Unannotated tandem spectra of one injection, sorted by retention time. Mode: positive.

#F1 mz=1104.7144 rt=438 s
* 552.5074/5
* 664.6025/6
* 665.6342/7
* 680.6600/16
* 682.6292/100
* 683.6368/26
* 685.6511/5
* 889.1394/5
* 931.3010/5
* 981.8361/5

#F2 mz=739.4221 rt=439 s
* 244.1235/2
* 261.2178/2
* 268.1327/2
* 324.0119/3
* 579.6057/3
* 614.2693/2
* 652.9280/2
* 735.4729/3
* 737.3638/2
* 739.4233/100

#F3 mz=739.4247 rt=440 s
* 230.0447/3
* 460.9747/4
* 549.4898/4
* 556.4784/3
* 584.7841/3
* 603.1339/3
* 677.3356/4
* 737.3746/4
* 737.5206/4
* 739.4246/100

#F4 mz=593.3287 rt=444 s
* 235.1421/8
* 259.1286/7
* 273.9424/6
* 290.9306/5
* 357.8580/6
* 361.8518/6
* 371.0448/7
* 399.2257/10
* 476.8690/8
* 593.3319/100

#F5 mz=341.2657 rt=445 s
* 191.1360/11
* 244.0534/6
* 245.9996/8
* 257.2653/9
* 326.2141/12
* 341.2657/100

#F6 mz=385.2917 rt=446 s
* 228.9415/9
* 234.0546/8
* 261.0251/8
* 275.9029/9
* 324.3188/25
* 330.2594/14
* 368.0666/9
* 368.2925/7
* 383.3238/7
* 385.2918/100

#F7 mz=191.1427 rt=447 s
* 175.1271/14
* 191.1450/100

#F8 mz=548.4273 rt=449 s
* 175.0817/19
* 217.0817/11
* 236.0416/11
* 255.2419/13
* 268.1958/10
* 290.2078/100
* 291.2144/22
* 321.9265/10
* 399.2417/10
* 502.8381/10

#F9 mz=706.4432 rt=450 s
* 217.1287/3
* 355.2834/4
* 424.0817/3
* 563.5240/3
* 583.4348/17
* 591.3228/2
* 647.4046/7
* 688.4295/16
* 689.4313/8
* 706.4429/100

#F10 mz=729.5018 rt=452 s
* 280.1270/11
* 353.1777/12
* 374.3297/17
* 376.2464/100
* 651.3737/17
* 666.3508/12
* 669.3875/15
* 670.4309/12
* 671.4077/12
* 726.3789/18

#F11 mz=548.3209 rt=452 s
* 207.1370/27
* 234.1482/75
* 252.1593/31
* 312.1793/38
* 316.1509/16
* 376.1740/21
* 428.2953/21
* 437.1862/16
* 488.2942/100
* 548.3230/99

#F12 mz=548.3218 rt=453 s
* 234.1505/36
* 252.1610/26
* 271.9463/10
* 312.1845/10
* 376.1618/12
* 417.2716/10
* 428.2770/14
* 488.3027/38
* 490.2952/12
* 548.3201/100

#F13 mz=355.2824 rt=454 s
* 194.0035/20
* 224.9404/13
* 261.0206/17
* 281.0746/14
* 300.0474/12
* 311.3605/11
* 313.8682/12
* 335.1897/10
* 341.2022/12
* 355.2807/100

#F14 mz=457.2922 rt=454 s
* 181.1023/8
* 181.1417/9
* 208.1310/8
* 222.1457/7
* 259.2417/9
* 263.0288/9
* 342.3172/8
* 355.2473/6
* 366.9882/14
* 457.2932/100

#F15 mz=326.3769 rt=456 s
* 176.0884/11
* 182.0155/12
* 187.2238/12
* 255.0479/9
* 271.1764/9
* 310.3042/8
* 326.3807/100

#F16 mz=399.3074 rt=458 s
* 249.1506/8
* 285.1157/19
* 286.1082/9
* 313.1960/8
* 319.2139/6
* 381.1843/6
* 383.2738/11
* 397.2263/7
* 397.2516/7
* 399.3054/100

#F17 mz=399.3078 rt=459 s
* 240.1270/8
* 248.8668/5
* 301.2063/9
* 309.1784/10
* 337.2920/7
* 351.0373/5
* 375.1575/7
* 379.3119/11
* 397.2345/19
* 399.3080/100

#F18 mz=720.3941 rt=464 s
* 286.1798/21
* 287.1830/9
* 304.1888/10
* 328.1965/8
* 427.2570/9
* 428.2109/9
* 540.3222/8
* 660.3776/40
* 661.3719/17
* 720.3932/100

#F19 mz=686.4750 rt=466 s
* 549.4838/5
* 591.4123/8
* 610.4360/5
* 632.4412/8
* 650.4516/41
* 651.4531/12
* 667.4480/4
* 668.4614/100
* 669.4693/36
* 670.4662/8

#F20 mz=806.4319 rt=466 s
* 252.1459/10
* 266.1888/12
* 307.2059/8
* 330.2014/10
* 372.2148/13
* 414.9898/8
* 492.2505/8
* 746.4092/22
* 747.4164/8
* 806.4313/100

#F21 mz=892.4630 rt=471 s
* 253.0093/8
* 321.2059/13
* 338.2146/11
* 359.1939/8
* 398.2363/10
* 717.8275/9
* 743.3949/9
* 832.4304/14
* 833.4476/9
* 892.4618/100

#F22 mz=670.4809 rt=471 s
* 279.1313/19
* 289.0951/20
* 315.1564/19
* 451.2440/22
* 575.4954/24
* 634.4715/77
* 635.4533/35
* 637.4910/20
* 652.4726/100
* 653.4704/62

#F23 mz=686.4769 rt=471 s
* 321.2849/17
* 393.2085/16
* 401.0071/20
* 488.7755/18
* 523.4760/21
* 549.5015/27
* 637.0718/17
* 650.4562/59
* 666.4407/46
* 668.4601/100

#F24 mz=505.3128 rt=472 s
* 195.0048/10
* 239.0177/10
* 290.1859/9
* 294.2013/7
* 306.9353/8
* 422.3011/10
* 427.3396/23
* 488.2755/10
* 501.1833/9
* 505.3157/100

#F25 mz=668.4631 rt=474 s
* 203.1769/7
* 509.4256/8
* 524.4767/6
* 574.4189/5
* 591.4196/13
* 632.4459/38
* 633.4464/27
* 650.4542/100
* 651.4564/66
* 652.4515/13

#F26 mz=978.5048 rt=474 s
* 322.6688/8
* 451.2768/8
* 537.5090/7
* 601.9462/12
* 797.9025/7
* 809.3816/9
* 918.4707/25
* 919.4763/17
* 919.5386/9
* 978.5051/100

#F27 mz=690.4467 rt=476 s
* 211.1314/7
* 229.1458/7
* 549.4899/9
* 550.4927/9
* 567.4420/9
* 568.4393/6
* 631.4084/14
* 672.4335/22
* 673.4344/5
* 690.4449/100

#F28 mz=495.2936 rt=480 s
* 209.1340/23
* 222.1236/26
* 229.0789/42
* 237.1110/22
* 304.8140/26
* 341.2068/29
* 375.2485/23
* 435.2719/51
* 493.2459/23
* 495.2897/100

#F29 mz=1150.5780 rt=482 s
* 320.1696/20
* 339.1877/19
* 405.1179/17
* 563.5092/17
* 576.5004/25
* 577.5198/35
* 962.2236/19
* 965.8832/23
* 1148.6843/36
* 1150.5825/100

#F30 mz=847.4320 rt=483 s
* 675.9863/6
* 728.5015/4
* 808.0004/100
* 808.9943/14
* 847.4320/41

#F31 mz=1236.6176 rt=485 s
* 545.3328/15
* 562.3012/21
* 577.3894/20
* 635.4787/19
* 652.6051/23
* 732.2677/16
* 809.4304/16
* 866.5015/18
* 1198.2528/16
* 1236.6299/100

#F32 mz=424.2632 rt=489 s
* 208.0940/7
* 223.1113/27
* 224.1153/9
* 225.1295/20
* 251.1427/100
* 252.1460/24
* 301.1655/16
* 329.1890/22
* 330.2021/12
* 391.2037/11

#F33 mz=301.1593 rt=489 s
* 179.0831/6
* 180.0914/8
* 182.0667/5
* 195.0766/7
* 196.0823/4
* 202.0824/4
* 221.0932/7
* 223.1129/100
* 224.1136/15
* 301.1571/14

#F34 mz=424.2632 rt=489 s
* 180.0744/6
* 223.0920/7
* 223.1169/20
* 224.1235/7
* 225.1257/17
* 251.1425/100
* 252.1464/16
* 301.1574/19
* 302.1577/12
* 329.1953/26

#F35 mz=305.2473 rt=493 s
* 173.1231/10
* 175.1510/15
* 177.1688/28
* 189.1711/15
* 203.1760/44
* 259.2418/100
* 260.2448/36
* 267.2150/10
* 281.0855/8
* 287.2526/12

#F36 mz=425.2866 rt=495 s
* 186.0704/9
* 251.1393/10
* 325.3127/8
* 393.3463/5
* 404.2821/16
* 404.3258/16
* 405.2892/8
* 422.3089/37
* 423.3051/18
* 425.2878/100

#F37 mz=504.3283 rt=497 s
* 179.0691/11
* 197.0793/39
* 208.1335/18
* 236.1273/17
* 332.1776/11
* 392.1995/54
* 444.3134/11
* 445.3124/17
* 502.3198/18
* 504.3325/100

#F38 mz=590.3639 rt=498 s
* 223.0962/12
* 262.1469/12
* 278.1501/11
* 280.1526/13
* 418.2193/28
* 478.2398/11
* 479.2490/13
* 530.3494/42
* 531.3498/16
* 590.3665/100

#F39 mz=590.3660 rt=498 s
* 189.1164/13
* 234.1496/43
* 249.1649/16
* 262.1408/16
* 266.2118/11
* 362.2052/12
* 394.1736/11
* 512.3582/13
* 530.3461/74
* 590.3623/100

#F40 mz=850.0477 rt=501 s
* 358.2035/4
* 504.3238/4
* 788.4467/6
* 807.9964/100
* 808.0737/6
* 809.0109/14
* 848.4695/19

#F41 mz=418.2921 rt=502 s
* 182.1168/11
* 209.1135/10
* 232.0917/12
* 246.0670/15
* 249.1088/11
* 251.1071/9
* 286.0324/12
* 306.1686/61
* 364.0941/18
* 418.2888/100

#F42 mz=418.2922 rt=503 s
* 176.1487/7
* 205.0601/5
* 217.1085/4
* 230.0863/5
* 286.0444/6
* 305.1578/5
* 306.1677/28
* 307.1701/12
* 309.0551/4
* 418.2911/100

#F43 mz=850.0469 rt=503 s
* 421.1803/5
* 575.3773/6
* 675.9663/6
* 730.5317/9
* 735.4692/6
* 788.4561/7
* 808.0029/100
* 808.9981/27
* 809.0542/5
* 848.4811/22

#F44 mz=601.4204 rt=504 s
* 233.1706/35
* 252.1159/37
* 389.2503/41
* 409.2729/100
* 448.3051/39
* 505.3326/74
* 521.3896/40
* 543.3751/70
* 544.3875/41
* 563.3723/36

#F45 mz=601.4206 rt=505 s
* 362.2177/39
* 368.2852/32
* 371.2414/45
* 389.2510/100
* 409.2719/59
* 447.3004/50
* 505.3291/77
* 543.3805/62
* 563.3699/40
* 564.3798/32

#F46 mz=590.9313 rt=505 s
* 234.1551/30
* 478.2482/51
* 528.3391/28
* 530.3466/68
* 531.3489/50
* 532.3370/37
* 570.5457/28
* 587.4105/76
* 588.3488/38
* 588.4147/100

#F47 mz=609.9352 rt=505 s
* 279.1605/32
* 331.2109/54
* 387.2373/32
* 389.2489/100
* 390.2485/47
* 429.2844/33
* 447.2906/70
* 503.3224/48
* 505.3309/54
* 607.3921/32

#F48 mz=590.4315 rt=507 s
* 262.1454/36
* 281.1356/28
* 331.2124/35
* 479.2400/40
* 530.3489/68
* 531.3254/30
* 569.5337/100
* 570.5315/76
* 588.3633/44
* 588.4196/34

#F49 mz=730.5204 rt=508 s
* 184.0722/12
* 306.2964/5
* 335.2858/6
* 407.3177/5
* 417.1971/6
* 419.2946/5
* 512.2058/5
* 591.5582/6
* 596.3686/5
* 730.5172/100

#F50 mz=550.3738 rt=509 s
* 217.1228/35
* 235.1342/23
* 258.1480/59
* 259.1528/18
* 276.1601/100
* 277.1621/23
* 322.1632/23
* 378.2295/16
* 392.2382/21
* 438.2435/23

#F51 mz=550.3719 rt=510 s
* 190.1284/39
* 217.1219/26
* 239.1446/53
* 258.1479/59
* 276.1586/100
* 336.1820/31
* 378.2246/67
* 434.2945/55
* 547.3764/30
* 550.3647/28

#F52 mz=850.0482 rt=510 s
* 447.3441/5
* 549.4831/4
* 603.3860/5
* 732.5451/6
* 734.4688/11
* 788.4552/6
* 808.0031/100
* 809.0115/17
* 810.0067/6
* 848.4785/20

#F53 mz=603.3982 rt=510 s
* 301.1401/18
* 353.2221/24
* 447.2989/17
* 505.3632/19
* 521.3940/37
* 522.3936/22
* 543.3773/100
* 544.3664/26
* 568.3740/18
* 601.5122/15

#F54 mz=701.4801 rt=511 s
* 184.0688/6
* 213.1686/6
* 221.1167/6
* 251.1276/9
* 255.1648/7
* 285.1197/7
* 561.4850/9
* 563.4972/6
* 564.5165/6
* 701.4824/100

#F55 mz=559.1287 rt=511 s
* 183.0907/18
* 225.0607/18
* 227.0382/19
* 287.0159/21
* 299.0564/17
* 355.0682/20
* 356.0676/40
* 373.0935/19
* 557.4232/18
* 559.1273/100

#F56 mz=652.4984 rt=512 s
* 309.2801/100
* 310.2764/19
* 337.1784/15
* 603.3401/13
* 618.4586/50
* 619.4532/33
* 636.4718/50
* 649.4047/28
* 650.4000/23
* 650.4403/14

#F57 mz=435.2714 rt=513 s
* 187.1334/13
* 190.0744/9
* 210.9833/9
* 259.9301/9
* 290.0970/8
* 323.1487/31
* 337.1751/11
* 351.1599/10
* 418.2120/9
* 435.2714/100

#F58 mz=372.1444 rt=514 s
* 167.9950/6
* 260.0196/36
* 316.0830/100
* 317.0806/10
* 318.0913/7
* 372.1465/16

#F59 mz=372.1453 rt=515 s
* 167.9999/5
* 191.1443/8
* 260.0202/49
* 261.0182/9
* 262.0212/8
* 307.1679/5
* 316.0837/100
* 317.0886/12
* 318.0853/11
* 372.1469/44

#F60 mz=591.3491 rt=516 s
* 235.1349/29
* 263.1292/62
* 281.1407/52
* 304.1583/27
* 322.1623/69
* 350.1593/34
* 380.3526/25
* 480.2947/33
* 531.3309/44
* 591.3556/100

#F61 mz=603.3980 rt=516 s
* 223.1410/8
* 325.2142/8
* 361.2190/8
* 387.2609/9
* 390.1879/10
* 491.2805/14
* 492.2785/8
* 521.3931/14
* 543.3725/12
* 603.3975/100

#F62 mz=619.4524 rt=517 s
* 191.0692/12
* 253.1310/11
* 311.1664/9
* 346.1818/10
* 414.2244/10
* 423.2737/11
* 473.2352/9
* 543.4094/10
* 557.3823/12
* 617.4143/100

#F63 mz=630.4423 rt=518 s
* 291.1237/63
* 326.1606/70
* 331.2201/67
* 367.2694/62
* 389.2496/100
* 447.2916/72
* 505.3411/56
* 565.3708/49
* 568.4148/56
* 621.4106/55

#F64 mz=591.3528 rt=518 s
* 235.1368/29
* 245.1201/23
* 263.1287/36
* 281.1368/100
* 304.1642/21
* 323.2838/21
* 350.1563/23
* 531.3292/66
* 532.3322/25
* 591.3479/72

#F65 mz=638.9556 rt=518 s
* 186.1212/89
* 333.1643/100
* 366.2204/60
* 389.2559/91
* 447.2898/68
* 506.3578/71
* 545.3586/64
* 558.1529/57
* 563.3740/94
* 621.4247/61

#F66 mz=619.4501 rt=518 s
* 233.1776/15
* 239.0945/19
* 293.2855/11
* 314.1646/11
* 404.2503/9
* 477.3191/9
* 493.3326/13
* 505.2874/34
* 557.4077/10
* 617.4191/100

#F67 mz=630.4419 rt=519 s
* 259.2375/27
* 308.1452/100
* 313.1998/26
* 389.2488/28
* 422.2631/28
* 447.2905/46
* 505.3345/100
* 563.3785/62
* 621.4092/44
* 627.4549/26

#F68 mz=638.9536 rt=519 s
* 231.1730/59
* 387.2351/62
* 389.2441/88
* 447.2948/100
* 448.2915/63
* 506.3330/59
* 564.3806/57
* 577.3790/55
* 625.6484/60
* 636.3968/53

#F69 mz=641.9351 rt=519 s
* 331.1992/7
* 332.2961/12
* 336.3271/6
* 340.1735/6
* 389.2532/11
* 389.3103/8
* 391.3116/10
* 447.2927/19
* 505.3234/15
* 641.9337/100

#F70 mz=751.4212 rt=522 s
* 181.0867/25
* 191.1023/14
* 209.0806/27
* 269.1016/33
* 293.1682/38
* 351.0996/17
* 411.1256/19
* 711.9532/23
* 749.4544/22
* 751.4312/100

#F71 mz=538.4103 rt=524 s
* 208.1295/29
* 213.0771/42
* 219.0983/31
* 236.1315/100
* 237.1138/31
* 254.1400/56
* 272.1572/27
* 278.1343/54
* 296.1483/34
* 425.2224/39

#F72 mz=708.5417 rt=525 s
* 180.0833/16
* 361.2366/13
* 545.2542/17
* 571.4685/18
* 649.4769/15
* 690.5182/19
* 691.5287/30
* 705.4443/19
* 705.5477/14
* 708.5406/100

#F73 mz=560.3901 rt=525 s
* 239.0878/10
* 239.1165/9
* 310.1789/9
* 344.1196/9
* 346.1916/11
* 364.2843/9
* 369.1509/12
* 423.2690/9
* 448.2731/13
* 560.3898/100

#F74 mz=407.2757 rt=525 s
* 183.0257/18
* 199.1150/8
* 225.9347/8
* 250.0558/9
* 254.1899/9
* 295.1513/100
* 296.1471/11
* 361.3379/5
* 364.3472/11
* 407.2728/48

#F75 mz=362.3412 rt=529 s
* 175.1494/19
* 196.1693/31
* 210.1843/42
* 224.2096/29
* 245.2242/52
* 252.2285/20
* 263.2373/27
* 280.2615/41
* 294.2833/23
* 362.3383/100

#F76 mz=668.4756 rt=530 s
* 311.2968/45
* 447.2889/51
* 505.3295/86
* 524.4722/100
* 621.4191/52
* 649.5358/42
* 650.4511/43
* 652.4664/47
* 665.3959/40
* 666.4158/40

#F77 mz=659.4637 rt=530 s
* 331.2076/19
* 373.2447/16
* 387.2365/17
* 389.2503/51
* 447.2928/100
* 563.3713/37
* 564.3723/18
* 600.4382/26
* 621.4285/30
* 657.4112/40

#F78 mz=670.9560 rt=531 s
* 204.1402/7
* 389.2509/7
* 447.2950/16
* 503.3106/6
* 505.3520/8
* 563.3924/7
* 603.3990/6
* 649.5436/6
* 652.4759/7
* 670.9545/100

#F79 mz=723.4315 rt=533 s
* 237.1143/100
* 238.1135/10
* 255.1221/17
* 276.1585/13
* 293.1643/11
* 297.1320/37
* 459.2783/10
* 551.2790/26
* 661.4064/12
* 723.4281/45

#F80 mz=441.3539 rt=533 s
* 194.0485/9
* 211.2063/8
* 275.2307/5
* 293.7927/6
* 313.1930/10
* 323.1541/8
* 328.1870/6
* 328.2174/6
* 387.8125/5
* 441.3525/100

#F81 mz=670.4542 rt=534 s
* 280.1753/10
* 310.3031/15
* 311.1455/10
* 447.2954/14
* 503.3298/13
* 505.3342/11
* 551.3459/11
* 621.4173/12
* 634.4731/16
* 670.4551/100

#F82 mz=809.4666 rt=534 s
* 263.1280/45
* 278.1341/20
* 283.0157/22
* 323.1508/51
* 323.3003/20
* 487.1421/22
* 637.3209/32
* 691.4130/41
* 749.4269/21
* 809.4661/100

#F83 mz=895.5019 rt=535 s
* 199.1416/10
* 289.1380/13
* 409.1831/16
* 469.2060/17
* 470.2062/10
* 601.5359/15
* 724.3647/11
* 835.4751/12
* 893.5047/22
* 895.4978/100

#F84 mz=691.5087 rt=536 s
* 225.2227/7
* 251.2341/6
* 280.1254/8
* 299.2582/5
* 313.2679/5
* 549.4854/100
* 550.4896/30
* 551.4950/11

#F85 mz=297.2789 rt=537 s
* 177.1622/93
* 178.1648/100
* 205.9054/59
* 252.2750/90
* 260.8108/65
* 261.2529/73

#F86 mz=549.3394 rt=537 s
* 183.0675/44
* 265.0709/40
* 335.2696/12
* 376.1795/19
* 377.1945/37
* 437.2170/57
* 437.3441/12
* 489.3206/22
* 491.3389/12
* 549.3392/100

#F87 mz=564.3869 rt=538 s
* 240.1274/21
* 258.1305/41
* 370.2579/48
* 392.2426/55
* 393.2382/36
* 452.2636/25
* 482.3878/82
* 504.3660/100
* 505.3586/37
* 564.3816/96

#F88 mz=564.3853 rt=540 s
* 191.1828/27
* 247.2022/38
* 262.1012/21
* 344.1967/20
* 370.2640/81
* 392.2382/37
* 482.3834/100
* 484.3908/29
* 504.3661/71
* 505.3609/27

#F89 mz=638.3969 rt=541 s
* 193.0866/14
* 211.0947/100
* 212.1050/13
* 525.2739/8
* 554.3992/7
* 577.3621/7
* 578.3720/10
* 635.3714/11
* 636.4114/8
* 638.3905/7

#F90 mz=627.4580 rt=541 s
* 244.1288/20
* 262.1432/19
* 263.1441/14
* 266.1384/100
* 299.0549/12
* 307.1371/14
* 308.1487/64
* 309.1570/19
* 326.1556/20
* 463.3031/24

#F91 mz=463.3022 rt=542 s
* 189.1645/9
* 285.0278/11
* 346.1347/11
* 351.1793/100
* 352.1764/10
* 353.1955/49
* 405.3082/7
* 430.1980/9
* 460.4181/9
* 463.3039/71

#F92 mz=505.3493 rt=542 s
* 215.1489/6
* 251.0444/8
* 281.1038/11
* 393.2220/59
* 394.2335/11
* 395.2452/7
* 415.3912/4
* 458.3737/6
* 503.3385/15
* 505.3501/100

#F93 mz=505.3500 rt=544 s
* 250.8493/3
* 279.0823/11
* 281.0996/11
* 391.2153/11
* 392.2066/5
* 393.2232/30
* 394.2284/13
* 487.1934/3
* 503.3300/28
* 505.3511/100

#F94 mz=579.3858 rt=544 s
* 393.1912/8
* 449.2566/8
* 464.2641/6
* 465.2563/22
* 467.2637/26
* 468.2637/5
* 505.3271/6
* 576.3957/9
* 577.3694/76
* 579.3844/100

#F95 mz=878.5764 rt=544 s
* 415.1743/100
* 416.1779/29
* 471.2382/96
* 472.2390/25
* 527.3011/97
* 528.3040/37
* 563.2269/30
* 581.2389/42
* 582.2391/24
* 675.3567/24

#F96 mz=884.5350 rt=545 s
* 417.1857/4
* 418.2240/3
* 472.2428/5
* 528.2993/5
* 621.3007/3
* 716.3884/3
* 857.7833/3
* 881.5153/4
* 881.7626/4
* 884.5362/100

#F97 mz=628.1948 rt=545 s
* 223.0644/39
* 225.0440/35
* 266.1388/26
* 281.0494/16
* 285.0103/50
* 299.0619/58
* 355.0700/100
* 356.0714/22
* 357.0680/19
* 359.0266/26

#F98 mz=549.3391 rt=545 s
* 183.0680/59
* 317.1772/39
* 376.1835/43
* 377.1949/61
* 437.2124/55
* 489.3209/38
* 490.3142/23
* 546.3750/65
* 547.3797/99
* 549.3427/100

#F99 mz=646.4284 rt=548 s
* 234.1478/7
* 262.1421/5
* 280.1524/10
* 474.2823/10
* 475.2841/4
* 534.3049/15
* 535.3095/5
* 586.4058/24
* 587.4170/6
* 646.4281/100

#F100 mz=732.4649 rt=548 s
* 222.1212/4
* 249.1113/5
* 306.1727/8
* 307.1725/4
* 594.4378/3
* 612.4341/3
* 620.3327/8
* 672.4415/15
* 673.4614/7
* 732.4639/100

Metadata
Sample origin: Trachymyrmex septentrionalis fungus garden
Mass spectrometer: maXis
Run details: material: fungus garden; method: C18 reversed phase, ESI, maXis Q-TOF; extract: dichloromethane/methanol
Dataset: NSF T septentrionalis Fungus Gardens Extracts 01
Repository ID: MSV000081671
